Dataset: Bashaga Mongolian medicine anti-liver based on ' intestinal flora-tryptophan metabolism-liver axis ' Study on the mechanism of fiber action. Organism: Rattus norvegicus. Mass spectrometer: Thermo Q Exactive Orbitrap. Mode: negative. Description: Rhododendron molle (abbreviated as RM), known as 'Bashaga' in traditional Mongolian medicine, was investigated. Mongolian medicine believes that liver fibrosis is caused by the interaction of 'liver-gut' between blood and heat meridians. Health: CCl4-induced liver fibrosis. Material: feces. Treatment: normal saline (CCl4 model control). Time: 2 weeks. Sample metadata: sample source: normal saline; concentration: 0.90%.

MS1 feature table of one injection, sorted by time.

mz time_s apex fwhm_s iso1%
257.212 394 5.0e4 30 -
229.916 394 4.9e4 24 -
427.285 394 4.6e4 13 -
245.903 394 3.3e4 35 -
337.239 394 2.8e4 11 -
229.874 394 2.8e4 15 -
555.177 396 3.2e5 9 26
581.169 396 2.6e5 9 27
241.216 396 2.2e5 9 -
606.174 396 2.0e5 9 -
568.219 396 1.9e5 11 -
642.466 396 1.9e5 35 26
509.297 396 1.6e5 9 -
391.216 396 1.5e5 11 -
584.193 396 1.3e5 7 -
496.221 396 1.2e5 9 -
623.164 396 1.2e5 13 -
574.237 396 1.1e5 11 -
528.158 396 1.1e5 15 -
684.116 396 1.0e5 9 -
536.192 396 8.9e4 11 -
579.190 396 8.2e4 9 -
246.864 396 6.1e4 28 -
242.887 396 5.1e4 35 -
332.174 396 4.8e4 15 -
537.289 398 4.9e5 9 27
224.826 398 4.4e5 63 -
473.364 398 4.1e5 7 -
345.210 398 2.5e5 9 16
493.354 398 2.2e5 11 33
226.824 398 1.6e5 54 -
279.233 398 1.6e5 9 -
176.836 398 1.5e5 24 -
587.322 398 1.4e5 11 -
215.868 398 1.3e5 20 -
343.249 398 1.1e5 9 -
425.291 398 9.2e4 22 -
517.317 398 8.4e4 9 -
487.307 398 7.3e4 9 -
157.862 398 7.1e4 17 -
501.322 398 6.8e4 13 -
523.273 398 4.3e4 17 -
125.898 398 4.0e4 39 -
276.868 398 3.8e4 15 -
723.380 400 1.7e5 13 -
415.270 400 1.6e5 13 -
251.846 400 1.0e5 22 -
232.858 400 8.7e4 20 -
163.846 400 7.5e4 26 -
225.897 400 6.8e4 15 -
635.416 400 6.7e4 37 -
489.359 400 5.6e4 11 -
259.877 400 5.6e4 17 -
420.841 400 3.5e4 24 -
567.391 400 3.2e4 17 -
359.225 400 3.1e4 28 -
103.919 402 4.3e5 13 -
453.301 402 2.6e5 9 -
324.846 402 2.3e5 84 -
565.335 402 1.6e5 11 -
205.839 402 1.5e5 45 -
588.330 402 1.4e5 15 -
333.207 402 1.1e5 9 -
217.865 402 8.9e4 20 -
170.870 402 6.0e4 24 -
182.896 402 5.7e4 19 -
326.830 402 4.8e4 20 -
161.849 402 4.6e4 37 -
371.190 402 4.3e4 13 -
316.815 402 4.3e4 22 -
451.306 402 4.0e4 19 -
226.909 402 4.0e4 26 -
466.293 402 3.8e4 11 -
263.866 402 3.4e4 17 -
289.795 402 3.3e4 22 -
309.207 404 3.4e5 9 -
557.312 404 8.1e4 7 -
285.207 407 5.0e5 9 -
603.262 407 3.9e5 6 -
434.267 407 3.5e5 11 -
515.305 407 2.4e5 17 40
618.174 407 2.2e5 15 -
620.171 407 1.8e5 6 -
347.223 407 1.8e5 11 -
503.338 407 1.8e5 9 -
449.291 407 1.2e5 11 -
505.316 407 1.1e5 15 -
735.445 407 9.7e4 17 -
179.841 407 8.1e4 22 -
513.289 407 7.6e4 13 -
453.322 407 7.4e4 22 -
544.266 407 7.3e4 6 -
222.913 407 7.1e4 45 -
177.844 407 6.9e4 30 -
328.052 407 6.8e4 15 -
248.922 407 3.1e4 43 -
449.327 409 4.2e5 9 29
128.009 409 4.2e5 177 -
164.835 409 3.9e5 11 -
197.889 409 3.7e5 188 -
521.294 409 3.6e5 11 30
500.278 409 3.6e5 9 25
135.970 409 3.6e5 13 -
559.197 409 2.9e5 9 -
539.216 409 2.6e5 9 44
489.214 409 2.6e5 9 -
479.247 409 2.4e5 11 -
556.121 409 2.1e5 9 -
573.196 409 2.0e5 6 -
637.140 409 1.9e5 9 -
139.872 409 1.7e5 17 -
475.247 409 1.7e5 9 -
521.243 409 1.6e5 9 -
155.896 409 1.5e5 9 -
123.901 409 1.4e5 102 -
126.880 409 1.1e5 13 -
524.278 409 9.3e4 11 -
610.219 409 4.5e4 26 -
129.054 409 3.7e4 24 -
128.877 409 3.4e4 54 -
434.053 411 4.7e5 9 -
467.277 411 4.5e5 19 28
481.181 411 3.6e5 9 -
134.864 411 3.5e5 24 -
836.487 411 3.1e5 9 -
527.260 411 2.9e5 9 13
153.899 411 2.7e5 93 -
643.323 411 2.6e5 11 -
532.213 411 2.4e5 9 -
537.215 411 2.4e5 11 -
337.205 411 2.0e5 6 -
375.180 411 1.5e5 9 -
536.207 411 1.4e5 9 -
543.169 411 1.4e5 9 -
626.332 411 1.4e5 9 -
605.203 411 1.3e5 9 -
407.116 411 1.3e5 6 -
544.249 411 1.2e5 11 -
622.193 411 9.7e4 13 -
189.864 411 3.4e4 30 -
237.061 411 3.3e4 19 -
150.920 411 2.8e4 15 -
171.065 411 2.7e4 17 -
471.311 413 4.2e5 17 30
104.927 413 1.9e5 164 -
269.212 413 1.4e5 15 -
356.047 413 1.0e5 17 -
445.296 413 8.4e4 11 -
115.919 415 4.8e5 35 -
293.212 415 3.6e5 15 10
277.181 415 3.4e5 9 -
504.309 415 2.3e5 7 -
482.252 415 1.8e5 11 -
554.303 415 1.8e5 7 -
632.317 415 1.3e5 9 -
438.022 415 1.3e5 9 -
551.304 415 1.1e5 22 -
423.111 415 9.9e4 7 -
431.317 415 7.4e4 13 -
229.180 415 7.4e4 9 -
184.901 415 6.1e4 50 -
312.226 415 5.3e4 13 -
494.253 417 8.7e4 11 -
383.242 417 8.5e4 9 -
440.019 417 8.5e4 11 -
190.014 417 6.7e4 87 -
448.315 417 5.5e4 26 -
188.912 417 5.0e4 43 -
143.938 417 4.3e4 22 -
187.941 420 1.6e5 28 -
487.343 420 1.6e5 15 -
596.212 420 1.2e5 9 -
632.189 420 1.0e5 7 -
634.185 420 7.3e4 11 -
479.374 420 6.4e4 15 -
241.911 420 5.9e4 15 -
105.959 420 5.8e4 41 -
342.844 420 5.7e4 22 -
363.254 420 4.9e4 19 -
147.941 420 4.8e4 15 -
464.278 420 4.8e4 9 -
147.917 420 4.1e4 22 -
172.867 420 3.8e4 22 -
469.294 420 3.3e4 11 -
422.268 422 2.9e5 13 21
520.266 422 2.9e5 9 -
598.209 422 1.2e5 11 -
144.942 422 1.1e5 164 -
259.816 422 7.9e4 72 -
623.231 422 6.6e4 17 -
370.839 422 5.6e4 17 -
145.930 422 5.2e4 54 -
322.851 422 3.9e4 17 -
409.236 422 3.7e4 17 -
374.244 422 3.7e4 13 -
231.943 422 3.1e4 17 -
473.327 424 5.3e5 11 29
415.281 424 3.6e5 9 -
457.333 424 3.4e5 13 36
392.263 424 2.2e5 7 29
